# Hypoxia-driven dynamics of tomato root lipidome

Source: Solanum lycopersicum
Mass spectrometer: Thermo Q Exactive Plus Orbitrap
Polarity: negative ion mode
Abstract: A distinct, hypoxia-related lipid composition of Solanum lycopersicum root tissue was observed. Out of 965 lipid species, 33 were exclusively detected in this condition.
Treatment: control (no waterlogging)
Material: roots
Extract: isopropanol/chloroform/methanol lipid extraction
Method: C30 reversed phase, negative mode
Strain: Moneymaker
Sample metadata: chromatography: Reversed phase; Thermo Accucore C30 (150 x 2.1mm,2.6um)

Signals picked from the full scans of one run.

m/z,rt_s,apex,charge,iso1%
112.945,1101,1.6e5,-,-
149.936,1102,4.0e5,-,-
812.572,1102,4.5e5,1,58
115.915,1102,9.5e4,-,-
158.968,1102,9.0e4,-,-
113.024,1103,1.5e5,-,-
144.980,1103,6.7e4,-,-
149.936,1104,3.7e5,-,-
112.945,1104,1.8e5,-,-
115.879,1104,9.4e4,-,-
158.909,1104,8.5e4,-,-
115.916,1104,8.1e4,-,-
134.893,1106,5.0e5,-,-
100.925,1106,3.0e5,-,-
112.980,1107,1.9e5,-,-
130.928,1108,2.4e5,-,-
112.946,1108,1.5e5,-,-
158.968,1108,9.6e4,-,-
144.917,1108,8.0e4,-,-
117.918,1108,3.9e5,-,-
158.969,1108,1.0e5,-,-
115.915,1108,9.0e4,-,-
144.917,1108,8.2e4,-,-
116.924,1108,8.1e4,-,-
162.892,1108,7.7e4,-,-
113.023,1109,2.0e5,-,-
129.054,1109,9.1e4,-,-
844.598,1110,2.3e5,1,24
112.980,1111,1.9e5,-,-
100.924,1112,2.6e5,-,-
130.928,1112,2.5e5,-,-
113.023,1112,2.0e5,-,-
158.981,1113,8.3e4,-,-
113.023,1114,1.9e5,-,-
872.639,1116,3.6e5,1,62
134.921,1117,1.3e5,-,-
142.928,1118,5.2e5,-,-
112.980,1119,1.9e5,-,-
856.652,1119,1.0e5,1,44
158.909,1119,7.8e4,-,-
130.928,1121,2.4e5,-,-
100.924,1121,3.1e5,-,-
144.978,1121,7.2e4,-,-
117.918,1122,3.8e5,-,-
219.878,1122,1.5e5,-,-
198.864,1124,8.3e4,-,-
158.983,1124,7.2e4,-,-
158.968,1125,9.1e4,-,-
134.893,1126,5.7e5,-,-
112.945,1126,1.7e5,-,-
158.990,1126,1.1e5,-,-
998.722,1126,1.0e5,1,57
144.917,1126,8.3e4,-,-
332.855,1126,7.7e4,-,-
144.866,1126,7.1e4,-,-
117.918,1127,3.9e5,-,-
117.924,1127,1.2e5,-,-
115.915,1127,9.2e4,-,-
115.916,1127,8.9e4,-,-
118.931,1127,8.0e4,-,-
784.586,1128,3.0e5,1,49
148.918,1128,7.6e4,-,-
130.928,1128,2.4e5,-,-
112.981,1128,2.0e5,-,-
134.921,1128,1.5e5,-,-
117.918,1130,3.6e5,-,-
543.478,1130,8.8e4,1,50
158.967,1131,1.1e5,-,-
115.915,1132,9.3e4,-,-
113.023,1133,2.1e5,-,-
112.980,1133,2.0e5,-,-
159.039,1133,8.9e4,1,13
798.593,1135,2.2e5,1,22
117.918,1137,3.7e5,-,-
417.876,1137,8.3e4,-,-
144.917,1137,8.1e4,-,-
101.940,1137,7.8e4,-,-
294.950,1137,6.9e4,-,-
100.924,1138,3.4e5,-,-
114.933,1140,4.2e5,-,-
117.918,1140,3.9e5,-,-
130.928,1140,2.5e5,-,-
330.857,1140,9.3e4,-,-
144.979,1140,7.7e4,-,-
280.898,1140,6.3e4,-,-
118.923,1141,5.2e5,-,-
149.936,1141,4.1e5,-,-
101.932,1141,4.0e5,-,-
146.927,1141,1.8e5,-,-
336.856,1141,1.6e5,1,16
228.905,1141,1.5e5,-,-
103.039,1141,1.4e5,-,-
115.915,1141,1.2e5,-,-
218.877,1141,1.0e5,-,-
144.916,1141,1.0e5,-,-
115.960,1141,9.7e4,-,-
335.912,1141,8.2e4,-,-
242.906,1141,7.5e4,-,-
128.927,1141,7.1e4,-,-
334.855,1142,1.2e5,-,-
333.856,1142,1.1e5,-,-
257.908,1142,9.9e4,-,-
118.931,1142,8.5e4,-,-
116.924,1143,8.0e4,-,-
144.866,1146,6.8e4,-,-
134.894,1146,4.4e5,-,-
826.588,1147,1.1e5,1,53
712.610,1147,1.1e5,-,-
158.968,1147,8.9e4,-,-
780.597,1148,1.0e5,1,46
113.023,1150,2.0e5,-,-
112.980,1151,1.9e5,-,-
112.946,1151,1.7e5,-,-
112.980,1152,1.7e5,-,-
158.990,1152,1.3e5,-,-
134.921,1154,1.6e5,-,-
144.917,1154,8.4e4,-,-
128.927,1154,7.2e4,-,-
158.968,1154,1.1e5,-,-
794.582,1154,7.5e4,1,42
100.945,1154,6.6e4,-,-
117.918,1156,3.8e5,-,-
889.682,1156,5.5e5,1,35
782.525,1156,1.3e5,1,68
543.478,1156,1.1e5,1,49
115.915,1158,9.8e4,-,-
131.914,1158,2.7e5,-,-
112.946,1158,1.5e5,-,-
115.940,1158,7.3e4,-,-
115.879,1159,1.0e5,-,-
144.866,1159,7.3e4,-,-
115.916,1159,8.8e4,-,-
144.917,1159,8.0e4,-,-
134.921,1160,1.5e5,-,-
117.918,1161,4.5e5,-,-
101.932,1161,3.9e5,-,-
149.936,1161,3.8e5,-,-
113.023,1161,2.0e5,-,-
112.980,1161,1.7e5,-,-
158.968,1161,1.3e5,-,-
144.916,1161,8.7e4,-,-
144.978,1161,7.4e4,-,-
190.888,1161,7.4e4,-,-
159.038,1161,1.0e5,-,-
115.960,1161,9.5e4,-,-
130.928,1162,3.2e5,-,-
114.933,1163,4.6e5,-,-
868.608,1163,2.7e5,1,65
220.877,1163,1.6e5,-,-
101.932,1164,4.5e5,-,-
160.917,1164,4.3e5,-,-
112.981,1164,1.8e5,-,-
118.935,1164,1.7e5,-,-
102.930,1164,1.3e5,-,-
160.990,1164,9.1e4,-,-
956.665,1164,8.3e4,1,57
814.587,1164,8.2e4,1,58
130.928,1166,3.2e5,-,-
160.973,1167,5.7e5,-,-
879.636,1167,1.8e5,1,50
118.931,1167,7.5e4,-,-
158.981,1168,1.1e5,-,-
115.923,1169,9.1e4,-,-
112.945,1170,1.7e5,-,-
113.023,1171,2.0e5,-,-
898.655,1171,1.2e5,1,51
826.588,1172,2.0e5,1,56
160.934,1172,8.7e4,-,-
853.620,1172,7.6e4,1,54
712.610,1172,1.9e5,1,56
870.621,1172,1.4e5,1,54
118.923,1173,4.7e5,-,-
112.945,1173,1.9e5,-,-
121.028,1173,1.5e5,-,-
780.598,1173,1.4e5,1,49
144.916,1173,8.7e4,-,-
112.980,1174,2.0e5,-,-
134.921,1174,1.4e5,-,-
112.946,1176,1.8e5,-,-
158.982,1176,8.3e4,-,-
113.024,1177,1.8e5,-,-
857.611,1179,3.5e5,1,32
158.990,1179,1.1e5,-,-
231.931,1180,2.5e5,-,-
772.586,1180,6.2e4,1,47
112.945,1181,1.6e5,-,-
810.602,1181,9.3e4,1,54
112.945,1183,1.8e5,-,-
248.960,1184,1.3e5,-,-
146.922,1184,1.0e5,-,-
257.908,1186,7.8e4,-,-
112.980,1186,2.1e5,-,-
180.972,1186,7.5e4,-,-
527.447,1187,1.2e5,1,39
113.023,1190,2.2e5,-,-
872.684,1192,2.0e5,1,72
115.915,1192,9.7e4,-,-
144.865,1192,8.2e4,-,-
144.916,1193,8.4e4,-,-
160.973,1193,4.7e5,-,-
867.636,1193,1.2e5,1,59
115.879,1193,9.7e4,-,-
158.909,1193,9.5e4,-,-
158.911,1194,7.6e4,-,-
144.867,1194,6.3e4,-,-
114.933,1194,4.2e5,-,-
146.920,1194,2.8e5,-,-
118.931,1194,8.3e4,-,-
128.927,1194,7.4e4,-,-
100.924,1195,3.4e5,-,-
222.878,1195,2.2e5,-,-
210.916,1195,1.5e5,-,-
103.039,1195,1.3e5,-,-
274.896,1195,1.2e5,-,-
160.990,1195,9.1e4,-,-
115.916,1195,8.8e4,-,-
798.602,1195,7.5e4,1,56
145.926,1195,1.4e5,-,-
333.856,1195,8.6e4,-,-
335.856,1195,6.7e4,-,-
158.967,1196,1.0e5,-,-
259.901,1197,2.9e5,-,-
131.914,1197,2.7e5,-,-
134.921,1197,1.5e5,-,-
102.930,1197,1.1e5,-,-
112.944,1197,7.0e4,-,-
144.979,1197,6.9e4,-,-
294.950,1197,6.7e4,-,-
198.864,1197,6.3e4,-,-
134.893,1198,5.5e5,-,-
200.858,1198,5.3e5,-,-
101.932,1198,4.5e5,-,-
160.917,1198,4.4e5,-,-
117.918,1198,3.9e5,-,-
100.924,1198,3.2e5,-,-
130.928,1198,2.6e5,-,-
112.980,1198,2.0e5,-,-
146.927,1198,1.6e5,-,-
256.906,1198,1.6e5,-,-
199.850,1198,1.2e5,-,-
201.858,1198,1.2e5,-,-
115.915,1198,1.1e5,-,-
115.960,1198,9.3e4,-,-
334.855,1198,9.1e4,-,-
330.857,1198,9.1e4,-,-
159.040,1198,8.9e4,-,-
260.899,1198,8.9e4,-,-
214.909,1198,8.6e4,-,-
144.917,1198,8.5e4,-,-
115.940,1198,7.1e4,-,-
902.694,1199,3.2e5,1,62
158.981,1199,1.0e5,-,-
144.928,1199,8.0e4,-,-
764.602,1200,1.2e5,1,55
696.615,1201,1.9e5,1,43
113.023,1202,2.0e5,-,-
158.968,1203,9.9e4,-,-
115.915,1203,9.1e4,-,-
112.980,1204,2.0e5,-,-
176.912,1204,7.0e4,-,-
135.894,1204,6.8e4,-,-
824.618,1204,6.7e4,-,-
100.924,1206,3.2e5,-,-
115.923,1206,8.6e4,-,-
115.878,1206,8.5e4,-,-
131.914,1207,2.5e5,-,-
134.921,1207,1.4e5,-,-
336.856,1207,1.3e5,-,-
144.917,1207,7.9e4,-,-
144.917,1207,7.2e4,-,-
128.927,1207,6.3e4,-,-
118.923,1207,4.5e5,-,-
100.924,1207,3.6e5,-,-
136.890,1207,2.0e5,-,-
119.923,1208,6.9e4,-,-
114.933,1209,4.3e5,-,-
115.915,1209,9.2e4,-,-
115.959,1209,9.2e4,-,-
224.880,1209,9.0e4,-,-
144.978,1209,6.8e4,-,-
113.023,1209,2.2e5,-,-
101.923,1209,9.8e4,-,-
985.647,1209,9.0e4,1,54
134.921,1210,1.6e5,-,-
974.722,1210,9.8e4,1,54
119.106,1210,6.5e4,-,-
134.894,1210,4.0e5,-,-
112.980,1210,1.8e5,-,-
938.655,1210,8.1e4,1,54
984.645,1211,1.6e5,-,-
115.916,1211,8.4e4,-,-
158.982,1212,7.7e4,-,-
752.602,1214,7.2e4,1,53
559.500,1214,6.3e4,-,-
158.969,1214,6.2e4,-,-
113.024,1216,1.8e5,-,-
112.980,1216,1.5e5,-,-
112.946,1216,1.4e5,-,-
684.615,1217,2.2e5,1,45
146.922,1217,1.2e5,-,-
129.018,1218,7.0e4,-,-
113.925,1219,2.9e5,-,-
947.532,1219,7.6e4,1,53
113.925,1223,4.1e5,-,-
158.969,1224,7.7e4,-,-
158.990,1225,9.6e4,-,-
158.981,1225,7.6e4,-,-
112.980,1226,1.6e5,-,-
764.602,1227,5.2e5,1,49
810.592,1227,4.9e5,1,57
113.023,1227,2.3e5,-,-
160.917,1228,3.9e5,-,-
115.960,1228,9.5e4,-,-
144.979,1228,7.1e4,-,-
134.893,1228,5.4e5,-,-
113.988,1228,5.2e5,-,-
114.933,1228,3.9e5,-,-
130.928,1228,2.6e5,-,-
201.858,1228,1.2e5,-,-
115.915,1228,9.5e4,-,-
144.916,1228,8.2e4,-,-
135.894,1228,7.0e4,-,-
200.858,1229,5.6e5,-,-
133.922,1229,5.2e5,-,-
118.923,1229,4.5e5,-,-
117.918,1229,3.9e5,-,-
259.901,1229,3.0e5,-,-
131.914,1229,2.2e5,1,14
303.898,1229,1.5e5,1,27
900.670,1229,9.9e4,-,-
102.930,1229,8.5e4,-,-
115.923,1229,7.5e4,-,-
118.931,1229,7.3e4,-,-
294.950,1229,7.3e4,-,-
335.856,1229,6.8e4,-,-
902.694,1230,1.2e5,-,-
333.856,1230,8.9e4,-,-
160.990,1230,7.7e4,-,-
144.928,1230,7.6e4,-,-
158.981,1230,7.3e4,-,-
198.864,1230,6.5e4,-,-
146.927,1231,1.3e5,-,-
103.039,1231,1.3e5,-,-
260.899,1231,9.5e4,-,-
144.917,1231,7.3e4,-,-
119.923,1231,6.6e4,-,-
274.896,1232,1.3e5,-,-
417.876,1232,6.9e4,-,-
160.917,1232,3.7e5,-,-
216.879,1232,1.2e5,-,-
330.857,1232,8.9e4,-,-
180.972,1232,7.1e4,-,-
112.946,1233,1.7e5,-,-
336.856,1233,1.3e5,1,15
160.934,1233,8.9e4,-,-
115.880,1233,7.9e4,-,-
335.912,1233,6.3e4,-,-
100.924,1234,3.1e5,-,-
213.910,1234,3.0e5,1,12
130.928,1234,2.3e5,-,-
112.980,1234,1.9e5,-,-
256.906,1234,1.7e5,-,-
210.916,1234,1.6e5,-,-
134.921,1234,1.5e5,-,-
199.850,1234,1.4e5,-,-
219.878,1234,1.4e5,-,-
158.990,1234,1.1e5,-,-
334.855,1234,8.6e4,-,-
221.878,1234,8.1e4,-,-
912.670,1235,2.6e5,1,50
220.877,1235,1.6e5,-,-
248.960,1235,1.1e5,-,-
115.915,1235,8.9e4,-,-
214.909,1235,8.7e4,-,-
224.880,1235,8.4e4,-,-
280.898,1235,7.8e4,-,-
884.639,1236,7.6e4,1,78
341.857,1236,6.9e4,-,-
113.023,1237,2.3e5,-,-
218.877,1237,8.3e4,-,-
112.945,1239,1.8e5,-,-
115.878,1239,8.1e4,-,-
176.912,1240,6.8e4,-,-
158.990,1241,1.1e5,-,-
115.960,1242,8.6e4,-,-
159.039,1243,8.1e4,-,-
158.981,1243,7.3e4,-,-
134.893,1244,4.4e5,-,-
158.909,1244,7.6e4,-,-
239.059,1244,6.5e4,-,-
826.551,1244,6.4e4,-,-
112.981,1245,2.0e5,-,-
158.969,1245,8.7e4,-,-
680.618,1245,7.4e4,-,-
115.915,1245,7.0e4,-,-
144.917,1245,6.4e4,-,-
112.980,1248,2.1e5,-,-
113.023,1248,2.1e5,-,-
159.039,1248,6.9e4,-,-
158.969,1250,7.5e4,-,-
